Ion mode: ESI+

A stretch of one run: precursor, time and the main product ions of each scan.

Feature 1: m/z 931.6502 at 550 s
931.6471:100 929.6481:22 927.6044:10 848.0615:9 763.5833:7 628.3730:6 738.4976:6 693.9877:6 777.8578:6 816.0583:6 345.7172:5 851.6104:5 925.7202:5 351.7472:5

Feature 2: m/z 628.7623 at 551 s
628.7592:100 215.1443:12 625.4340:10 626.9411:9 109.0649:9 626.3503:8 383.2571:8 319.1876:8 99.0875:7 272.1772:7 438.2213:7 304.2605:6 567.4256:6 625.5237:6

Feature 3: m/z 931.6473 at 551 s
931.6422:100 929.6522:12 930.1076:12 929.1669:10 292.8907:7 849.5520:6 186.1370:6 87.0462:5 509.3036:5 848.5659:5 224.1471:5 260.1681:5 503.3494:5 768.1473:4

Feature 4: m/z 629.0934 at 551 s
629.0952:100 627.4185:12 626.5105:9 627.5464:7 215.1532:5 625.5396:5 108.0857:5 133.1014:5 434.2457:5 612.4067:5 188.1017:5 99.0870:5 564.4382:5 239.0898:5

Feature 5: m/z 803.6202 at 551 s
803.6202:100 801.6071:24 801.5630:13 800.0245:7 800.5320:6 723.4860:5 801.4899:4 799.4872:4 325.2750:4 309.2770:4 322.2057:4 739.9222:4 787.1943:4 801.7519:4

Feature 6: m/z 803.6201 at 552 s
803.6216:100 801.6042:25 801.5486:10 800.5130:9 799.5746:8 175.1285:7 311.2962:6 800.0146:5 505.3351:5 801.0534:4 115.0733:4 801.9266:4 801.9949:3 801.4510:3

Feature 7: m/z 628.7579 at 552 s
628.7588:100 626.4417:15 625.9530:14 190.9013:13 371.1118:6 307.2769:6 625.4283:6 213.7881:6 403.3978:5 99.0890:5 315.9264:5 215.1460:4 311.1980:4 312.9457:4

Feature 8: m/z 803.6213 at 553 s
803.6221:100 801.5985:23 801.5562:9 117.0915:6 802.0538:6 799.6288:6 800.4863:5 799.5202:5 311.2977:4 800.0341:4 800.5620:4 799.6755:4 108.0853:4 800.6349:4

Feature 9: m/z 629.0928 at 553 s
629.0908:100 626.5063:12 627.5084:12 625.9446:11 627.4210:11 387.2348:9 626.4776:8 626.4103:8 626.9781:8 177.0825:8 313.1985:8 625.4261:8 331.2145:8 248.1659:7

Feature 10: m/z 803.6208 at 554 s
803.6197:100 801.6035:19 801.5406:11 800.0245:8 795.5494:6 101.0946:5 307.2613:5 799.5297:5 787.2929:5 799.6124:5 627.3925:5 349.2552:4 447.2887:4 485.3563:4

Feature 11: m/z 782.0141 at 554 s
782.0207:100 117.0893:73 779.5186:66 778.5116:60 241.2518:55 175.1341:51 299.2988:41 779.6102:39 100.1235:29 609.4491:29 331.2329:27 461.2212:27 529.3696:26 360.2572:25

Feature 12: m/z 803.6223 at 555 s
803.6221:100 801.5972:17 801.5432:13 800.5168:6 801.0528:6 452.2766:5 117.0891:4 800.9868:4 679.4797:4 416.3331:3 496.3360:3 799.5227:3 801.8372:3 309.2819:3

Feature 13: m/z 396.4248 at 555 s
396.4199:100 173.0859:14 199.1525:13 233.2601:12 293.2068:11 394.2267:11 227.1012:11 109.0957:10 275.2685:10 118.9750:9 148.1231:9 184.8973:9 185.1367:9 145.0740:9

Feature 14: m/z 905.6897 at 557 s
905.6916:100 903.6703:39 902.1168:23 902.5972:16 903.0832:16 101.0583:15 903.5975:15 309.2819:13 848.2151:12 769.5099:11 206.1437:11 321.2407:10 851.9188:10 642.9148:9

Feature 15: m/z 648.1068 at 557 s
648.1011:100 186.1270:26 645.4445:14 645.9595:13 646.4216:13 163.1512:12 646.4653:12 117.0913:10 395.3741:10 233.1755:9 487.3158:8 645.5039:8 214.1346:8 504.3159:8

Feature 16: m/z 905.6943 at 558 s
905.6817:100 902.5956:23 903.6625:15 901.6224:14 903.0784:11 886.5330:10 87.0434:9 823.0323:9 902.0739:9 871.0721:8 901.6666:8 900.1086:8 903.5888:8 902.2719:8

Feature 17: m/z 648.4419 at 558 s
648.4395:100 645.4727:17 646.4402:12 644.9355:11 644.9826:10 175.1341:9 479.0291:9 646.7536:8 87.0402:8 227.8082:8 338.2114:8 495.8422:8 505.3416:8 643.5848:8

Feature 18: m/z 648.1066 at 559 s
648.1078:100 644.9596:10 186.1244:10 233.1679:9 646.4689:8 125.0997:8 608.9621:8 645.4347:7 227.8038:7 644.7055:6 240.1344:6 247.8324:6 220.1763:6 115.0738:6

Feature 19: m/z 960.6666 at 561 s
960.6629:100 958.1805:17 958.6052:14 621.4471:12 873.5707:11 902.5659:10 872.0825:10 932.9443:10 202.0229:9 551.3679:9 108.0854:8 213.1035:8 921.4327:8 957.6907:8

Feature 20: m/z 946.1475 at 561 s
946.1438:100 175.1304:43 944.6434:35 872.5723:22 942.1067:21 775.5671:20 340.7243:20 389.2675:18 311.2996:17 943.6641:17 867.1003:16 941.7228:16 625.7507:16 942.6191:16

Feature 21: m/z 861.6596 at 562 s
861.6620:100 859.6523:41 803.2173:19 781.5243:10 858.6656:10 857.5556:9 782.5260:9 305.8691:8 859.0541:8 612.3846:8 858.5419:7 716.4517:7 390.2409:7 403.7480:7

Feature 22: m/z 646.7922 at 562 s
644.6846:100 644.5067:65 643.4730:62 644.4410:52 177.1672:45 644.9304:45 228.8077:41 274.0826:39 621.0262:36 621.4544:36 81.0316:32 441.7889:32 531.2589:31 272.1811:30

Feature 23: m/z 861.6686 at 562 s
861.6627:100 859.6573:24 858.6259:14 858.5765:12 859.5700:10 803.8981:8 858.0513:7 802.8648:6 857.6459:6 860.0609:6 858.6823:6 383.2581:6 781.5209:6 857.5952:5

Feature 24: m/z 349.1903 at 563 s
349.1853:100 347.1677:12 190.1307:4 337.9498:3 305.1341:3 119.0490:2 347.0339:2 291.1535:2

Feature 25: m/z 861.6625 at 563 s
861.6616:100 859.6428:20 859.5870:8 803.5541:5 803.2093:4 803.8927:4 858.6774:4 186.1252:4 249.1431:3 779.5167:3 857.8849:3 175.1330:3 778.8259:3 858.6080:3

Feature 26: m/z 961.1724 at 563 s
961.1655:100 959.6469:16 793.6017:13 957.6972:13 957.7418:9 875.0552:8 958.6920:8 873.5626:7 959.1655:7 269.8271:6 306.1490:6 797.5791:6 878.0566:6 920.2775:6

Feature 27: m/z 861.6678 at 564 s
861.6633:100 859.6450:17 803.5557:11 859.5914:11 803.2245:7 117.0911:6 145.1017:5 858.5555:4 335.8755:4 357.7280:4 529.2651:3 176.1330:3 99.0890:3 139.0890:3

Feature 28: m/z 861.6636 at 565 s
861.6680:100 859.6478:18 859.5733:10 857.5737:10 859.7073:8 803.5742:7 858.0846:7 197.1123:6 247.8695:6 858.5967:6 293.1981:6 281.1944:6 133.0871:5 694.4565:5

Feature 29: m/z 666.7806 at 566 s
666.7725:100 117.0937:93 663.4552:88 194.1323:81 664.4344:78 664.9800:76 495.2711:74 248.1711:72 293.1993:67 291.2173:60 645.8760:60 101.1011:57 143.1075:57 600.0692:57

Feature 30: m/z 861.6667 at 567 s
861.6601:100 858.5782:18 859.5870:16 859.6729:14 858.6741:11 860.0515:10 117.0898:10 778.5118:9 335.8909:7 108.0858:7 233.0735:6 781.4887:6 857.6606:6 152.0564:6

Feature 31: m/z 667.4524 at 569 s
667.4529:100 665.4749:31 117.0913:19 233.1748:11 664.4761:10 664.4420:10 579.3085:8 665.5375:8 247.1505:8 664.6430:8 665.9380:8 175.1282:8 664.5197:8 253.2773:7

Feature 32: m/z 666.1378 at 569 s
663.4629:100 175.1340:54 133.0851:51 662.9003:46 380.2403:43 417.2577:41 79.0643:40 647.2792:40 249.0550:37 498.3564:37 273.1850:34 386.2154:33 442.3401:33 445.2758:33

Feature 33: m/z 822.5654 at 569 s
822.5622:100 820.5897:35 115.0772:26 820.5591:21 737.5034:15 818.5875:15 657.7673:13 818.6482:13 87.0417:13 819.5005:13 175.1282:12 691.4640:12 322.2065:11 309.8691:11

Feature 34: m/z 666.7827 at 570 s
666.7814:100 663.4526:34 117.0912:27 175.1317:25 664.4557:25 447.2937:22 331.2332:19 133.1085:16 302.7111:16 388.7419:16 215.1439:15 235.7845:15 607.3943:15 439.2048:15

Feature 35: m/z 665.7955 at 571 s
663.4537:100 211.0904:66 663.9360:66 371.2424:57 235.1663:54 467.3141:43 307.7048:42 662.4757:39 253.1642:38 266.8474:37 339.2325:37 272.8408:35 331.3705:35 607.3856:35

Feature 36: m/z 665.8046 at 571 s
663.4550:100 117.0895:50 327.0856:47 663.9354:43 665.8091:42 495.2606:39 159.1185:34 175.1364:34 551.3339:34 563.3777:34 255.1230:32 286.8613:32 215.1425:31 233.1746:29

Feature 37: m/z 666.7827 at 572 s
666.7794:100 117.0901:19 81.0314:19 325.2216:15 343.9032:15 648.3868:15 175.1367:14 663.4596:14 371.2744:13 440.2055:13 333.2227:12 621.4308:12 364.2502:12 110.1020:12

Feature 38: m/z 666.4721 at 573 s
664.4556:100 663.4447:84 175.1369:77 309.1967:70 487.3278:70 495.2657:70 607.3927:62 626.7711:62 166.1426:59 272.1774:59 137.1037:57 438.9947:57 309.1346:55 311.8768:55

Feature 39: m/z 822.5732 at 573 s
822.5699:100 157.1234:23 115.0705:21 819.5712:17 792.5201:14 323.1543:14 233.1788:13 365.0168:13 795.8101:12 268.8545:12 798.0721:12 421.2852:11 641.4445:11 765.5554:11

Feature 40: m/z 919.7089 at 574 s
919.7044:100 917.6896:51 915.6361:18 915.6935:17 905.4800:15 916.0795:15 916.6385:14 711.4327:13 428.1892:10 257.0319:10 773.5853:10 895.1697:10 247.9252:9 632.4311:9

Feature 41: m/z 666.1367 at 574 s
663.4613:100 115.0736:63 664.4626:57 439.2032:48 250.2610:36 117.0930:34 233.1129:33 243.1838:33 163.0847:32 664.1127:32 186.1205:31 487.3150:31 663.0801:31 657.2278:30

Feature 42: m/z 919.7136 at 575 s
919.7042:100 917.6918:26 916.5967:16 915.5941:12 553.3545:10 309.2757:9 917.5965:9 838.5212:9 387.2175:7 372.3062:7 917.1019:7 640.9033:7 918.0944:7 869.1539:6

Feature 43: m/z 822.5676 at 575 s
822.5756:100 819.5735:25 729.0999:20 765.5131:20 819.2413:15 820.5628:15 819.4937:15 177.1209:14 818.5700:14 563.3796:14 463.2982:13 331.2195:12 524.3853:12 798.1815:11

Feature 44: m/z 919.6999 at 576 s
919.7081:100 915.7116:13 916.1505:11 917.6791:11 915.5858:10 915.6370:10 225.0095:8 916.0883:8 372.1608:8 433.9471:7 804.2272:7 817.5797:7 725.4073:6 916.9639:6

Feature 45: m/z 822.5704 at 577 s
822.5602:100 820.5778:28 820.9589:16 820.0948:16 267.2125:14 284.2660:14 819.5548:14 452.9299:13 819.0639:13 612.9117:13 293.1536:12 747.5886:12 247.8272:12 249.0636:11

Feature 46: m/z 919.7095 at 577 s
919.7001:100 917.6955:22 916.6047:17 915.6400:15 916.0938:15 822.2319:14 271.1308:12 916.5646:12 133.0949:11 882.6534:11 311.2977:11 875.0038:11 875.8782:11 917.6160:11

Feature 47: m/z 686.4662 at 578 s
686.4709:100 683.9750:37 683.4850:18 684.4799:17 239.1620:13 175.1336:10 436.2983:10 683.4426:10 239.2389:9 590.8695:9 367.7352:9 416.2791:9 683.5280:8 651.8682:8

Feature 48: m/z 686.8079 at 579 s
686.8054:100 683.4899:53 683.9819:44 684.4787:26 684.9818:21 683.1284:19 351.2578:16 683.9305:16 186.1275:16 243.1758:15 233.1735:15 431.2903:15 166.1248:14 684.0704:14

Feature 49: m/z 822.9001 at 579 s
822.9008:100 820.0732:29 819.5984:19 820.5710:18 819.3937:13 737.4988:13 525.3321:12 593.8964:12 485.3082:12 108.0887:11 325.2669:11 819.5435:11 321.2342:10 505.3210:10

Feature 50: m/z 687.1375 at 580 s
687.1347:100 685.4996:55 683.4813:30 403.2489:26 685.4417:26 683.9816:26 684.4572:22 684.9541:18 685.5712:17 684.5015:15 684.9862:15 685.1569:15 505.3256:13 99.0836:11

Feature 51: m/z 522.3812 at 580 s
522.3801:100 519.3687:9 520.2818:9 190.9220:7 207.1678:6 243.1149:6 283.2667:6 347.0215:6 436.2650:6 99.1164:6 176.9955:6 394.3990:5 85.1011:5 165.0411:5

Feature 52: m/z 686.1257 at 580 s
686.1255:100 683.4852:59 684.4835:55 117.0871:22 641.9518:15 683.9987:14 159.1185:13 214.1379:13 385.2325:11 682.5000:11 321.1765:10 684.0319:10 81.0296:10 522.3884:10

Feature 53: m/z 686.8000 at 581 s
686.8007:100 683.4833:54 684.4728:33 403.2513:20 683.5316:19 684.9713:16 117.0895:15 683.9974:13 667.4570:8 683.1332:8 685.2847:8 685.2137:8 247.8326:7 582.4173:7

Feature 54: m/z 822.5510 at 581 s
820.5907:100 819.5304:60 820.5450:49 159.1303:35 670.4698:35 818.5355:34 409.2708:32 381.7589:29 101.0957:28 371.2411:28 787.5317:27 117.0781:26 499.6971:26 820.0448:26

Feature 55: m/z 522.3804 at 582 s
522.3833:100 190.9018:11 473.3329:9 221.0742:8 283.2048:7 143.0690:7 301.1309:7 197.0889:7 352.1913:7 90.9752:6 282.2779:6 337.1124:6 441.2336:6 436.1644:5

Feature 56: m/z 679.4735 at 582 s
677.1210:100 677.4586:71 676.7838:48 677.7962:28 186.1300:19 215.1426:17 185.1163:15 524.3460:14 445.2975:14 117.0927:13 676.1017:13 248.1576:12 496.3392:12 284.8102:11

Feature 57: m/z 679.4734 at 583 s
677.4587:100 677.1172:94 676.7885:59 677.7875:54 117.0898:20 409.2713:17 677.9246:15 677.6958:15 175.1344:13 303.2103:13 247.8311:13 99.0789:13 371.2472:12 676.4364:12

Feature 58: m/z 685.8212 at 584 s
683.9884:100 683.4861:83 682.4692:74 403.2453:48 291.2026:44 380.2421:44 429.2745:37 533.8563:30 279.9326:29 263.0963:28 683.4246:28 532.8565:25 682.9894:25 409.2613:22

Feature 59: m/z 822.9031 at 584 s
822.8989:100 305.8696:15 472.8048:15 819.5504:14 820.5674:14 728.4858:13 819.2094:13 383.9209:12 496.8053:11 738.4876:10 764.6888:10 107.0870:10 813.9443:10 659.5226:10

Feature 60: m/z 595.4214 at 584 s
595.4257:100 217.1062:16 592.3625:15 593.3320:14 270.2195:13 562.1335:12 197.0994:11 426.8005:11 563.3454:10 324.1235:10 364.9676:10 203.0533:9 593.2686:9 310.3139:9

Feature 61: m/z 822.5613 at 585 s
822.5646:100 819.5867:12 815.2272:7 495.3277:7 81.0291:6 554.8714:6 175.1465:6 818.5839:6 820.0339:6 446.3061:6 525.3488:6 816.9581:5 820.9164:5 409.7757:5

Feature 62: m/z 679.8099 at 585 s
676.7915:100 677.1187:83 677.4577:62 677.7910:54 582.3844:18 117.0907:16 175.1312:15 433.2830:15 677.9519:15 186.1237:14 660.6592:14 676.4973:14 563.3768:13 217.1014:12

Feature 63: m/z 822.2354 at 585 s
822.2385:100 820.5967:25 819.5767:23 819.0546:16 795.5453:15 818.5364:13 670.4788:13 207.0166:12 524.3550:10 782.2259:10 421.3402:9 313.1969:9 265.1814:9 248.1699:9

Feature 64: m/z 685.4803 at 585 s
683.4825:100 685.4717:55 683.9780:39 81.0315:25 403.2604:24 621.4340:24 683.0113:23 670.9569:23 157.0979:22 634.0388:21 682.9756:20 409.2612:18 681.3254:18 371.7512:17

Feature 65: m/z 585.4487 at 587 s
585.4471:100 248.8611:5 563.5515:4 90.9746:4 383.2702:4 402.7893:4 393.9607:4 581.9194:4 547.0721:3 583.7322:3 283.2787:3 299.0617:3 152.1237:3 236.9323:3

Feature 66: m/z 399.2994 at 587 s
397.2944:100 369.1898:78 115.9712:73 186.0918:73 318.9816:68 205.1037:66 223.0851:66 367.9951:63 397.4182:61 217.1082:54 224.0944:51 347.9831:49 387.0083:49 397.3351:49

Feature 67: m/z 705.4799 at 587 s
705.4820:100 703.4982:63 117.0908:31 702.5167:23 703.0247:22 701.7831:21 703.0022:18 620.1412:15 184.8885:15 321.7456:13 473.2738:13 672.9623:13 703.8260:13 702.9351:12

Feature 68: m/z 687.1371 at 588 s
687.1367:100 685.4391:19 684.4553:13 683.9800:7 683.4923:5 684.9757:5 273.1815:5 683.4656:5 286.8560:5 467.3022:4 185.1150:4 582.4019:4 247.8292:3 567.9675:3

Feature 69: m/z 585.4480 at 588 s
585.4484:100 82.9436:7 190.8992:7 539.4009:6 417.2057:5 310.3087:5 132.9848:5 113.0649:4 529.3818:4 249.1151:4 368.9698:4 127.1481:4 250.8608:4 539.9937:4

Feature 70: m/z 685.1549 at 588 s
175.1396:100 681.7915:81 101.0601:76 424.9320:76 681.4719:75 685.1471:68 680.7997:65 525.8481:59 682.5861:59 473.9800:56 682.1179:51 682.5497:51 351.2774:49 681.4092:49

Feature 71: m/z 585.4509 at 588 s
585.4495:100 367.1701:5 529.3723:5 582.3575:4 583.3263:4 583.5375:4 299.2413:3 248.8510:3 280.2488:3 219.2047:3 244.1654:3 550.1293:3 148.0509:2 177.1644:2

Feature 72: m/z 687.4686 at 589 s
687.4729:100 684.4626:14 186.1297:10 685.4579:8 683.9611:6 117.0887:5 685.4115:5 685.5045:5 258.1635:4 190.8955:4 229.1442:4 363.9112:4 481.3050:4 518.9291:4

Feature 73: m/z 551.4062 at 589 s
551.3983:100 540.9327:14 255.1852:11 548.3933:11 228.2350:10 252.1335:10 367.1504:9 549.3781:9 270.2106:9 125.0664:8 503.1047:8 386.1514:7 447.2809:7 448.9845:7

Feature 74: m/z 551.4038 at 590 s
551.4030:100 549.3629:15 548.3800:11 265.2541:10 548.9921:9 511.0526:9 281.1802:6 216.0990:6 223.0934:6 97.0619:6 297.1447:6 491.0393:6 298.3466:6 315.0326:6

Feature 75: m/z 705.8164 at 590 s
705.8212:100 703.5059:35 702.4860:22 704.0062:18 703.0040:13 701.9937:12 135.0039:12 686.8221:10 306.8662:9 137.1066:9 628.4080:8 394.3248:8 423.1848:8 365.9947:8

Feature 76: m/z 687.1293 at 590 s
687.1327:100 685.4880:12 685.4352:11 684.4592:10 685.2000:7 685.3853:7 291.2200:6 563.3657:6 684.9497:6 661.4606:5 663.3569:5 186.1154:5 235.1618:5 241.8293:4

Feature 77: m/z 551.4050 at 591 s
551.4041:100 548.2419:8 217.1114:8 549.2423:6 299.1477:6 462.0395:6 549.4086:6 343.3280:6 367.7262:6 505.0803:6 267.0759:5 182.8813:5 494.7459:5 149.0509:5

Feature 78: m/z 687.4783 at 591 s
687.4720:100 684.4547:11 685.5332:8 684.9504:8 293.1993:7 680.4753:7 685.4376:7 203.1293:6 117.0894:6 313.2153:6 674.1869:6 175.1289:5 685.0818:5 81.0229:5

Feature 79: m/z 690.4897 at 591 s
687.4724:100 687.1368:89 686.8031:71 687.8040:48 688.4857:13 686.9987:10 687.9982:9 688.1492:7 686.9645:6 244.1655:6 287.1817:5 685.4063:5 687.0525:5 256.9966:4

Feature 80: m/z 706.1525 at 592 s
706.1554:100 703.5059:55 702.5046:28 704.0060:28 704.5105:16 702.9787:14 703.9449:14 285.8520:13 687.1401:11 704.4755:11 215.1646:9 645.8564:8 702.5823:8 266.8549:8

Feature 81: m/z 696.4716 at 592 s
696.4704:100 694.4885:50 693.8117:15 694.7814:14 247.1596:14 244.1626:13 653.9308:13 375.2512:11 185.1308:10 231.0686:10 438.1645:10 239.0916:10 105.0644:10 267.0007:10

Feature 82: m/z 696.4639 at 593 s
696.4704:100 694.9255:16 117.0911:14 693.5120:13 694.4835:12 693.4562:11 157.1277:11 267.1898:10 233.1862:9 578.2944:9 115.0766:9 693.9943:9 182.1723:9 380.2542:9

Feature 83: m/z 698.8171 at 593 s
696.4737:100 696.1296:93 696.8119:56 697.1274:35 695.9761:17 267.1745:16 681.4618:15 175.1362:14 695.4796:13 379.2487:12 285.8626:12 350.2094:12 360.2784:10 331.2439:10

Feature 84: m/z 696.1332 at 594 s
696.1273:100 693.4739:28 137.1050:23 81.0288:21 190.8992:21 247.8283:19 409.2693:18 467.3018:17 692.1147:16 693.3834:16 285.8578:16 693.5635:15 244.1588:14 331.2406:14

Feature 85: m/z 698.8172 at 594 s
696.4691:100 696.1314:39 696.8024:30 697.1478:26 695.9837:17 695.7373:14 695.4805:11 215.1485:10 617.4234:9 695.5593:8 694.9974:8 696.2190:7 696.7386:7 233.1875:7

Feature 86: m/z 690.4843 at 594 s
686.8057:100 687.1372:89 687.4725:53 687.7966:31 690.4863:27 688.1423:17 81.0316:10 688.4764:7 409.2985:7 365.3862:6 407.2940:6 539.3503:6 277.0649:6 669.6897:6

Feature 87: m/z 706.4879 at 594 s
706.4893:100 704.5080:26 703.4998:19 703.4636:18 703.0017:16 704.0150:16 704.8325:16 344.9033:10 195.8040:9 661.8763:9 704.4403:9 704.6926:8 117.0880:8 702.9419:8

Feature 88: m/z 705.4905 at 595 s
705.4808:100 703.4974:66 702.4784:31 702.5112:23 703.2167:21 285.8513:20 703.9565:20 702.9767:19 175.1353:16 604.5366:15 542.9373:15 311.2943:13 679.4172:13 307.1786:13

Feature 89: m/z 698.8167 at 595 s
696.1349:100 696.4695:98 696.8055:70 697.1279:18 81.0324:11 695.9670:11 695.4512:11 215.1439:9 350.2072:8 670.4526:8 370.2282:8 389.2637:7 423.2838:7 175.1299:7

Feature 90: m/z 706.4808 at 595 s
706.4833:100 703.5099:12 704.5037:10 703.8306:8 703.0214:7 704.1548:6 704.8132:6 704.0120:5 702.4904:5 703.6865:4 699.4807:4 703.9566:4 677.5256:4 702.6652:4

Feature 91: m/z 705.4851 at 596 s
705.4885:100 703.5052:63 702.9957:39 702.4936:34 305.2114:18 687.4498:17 269.1505:16 190.9030:16 243.1802:15 99.0827:14 610.2298:14 295.2055:14 692.3192:13 702.7067:13
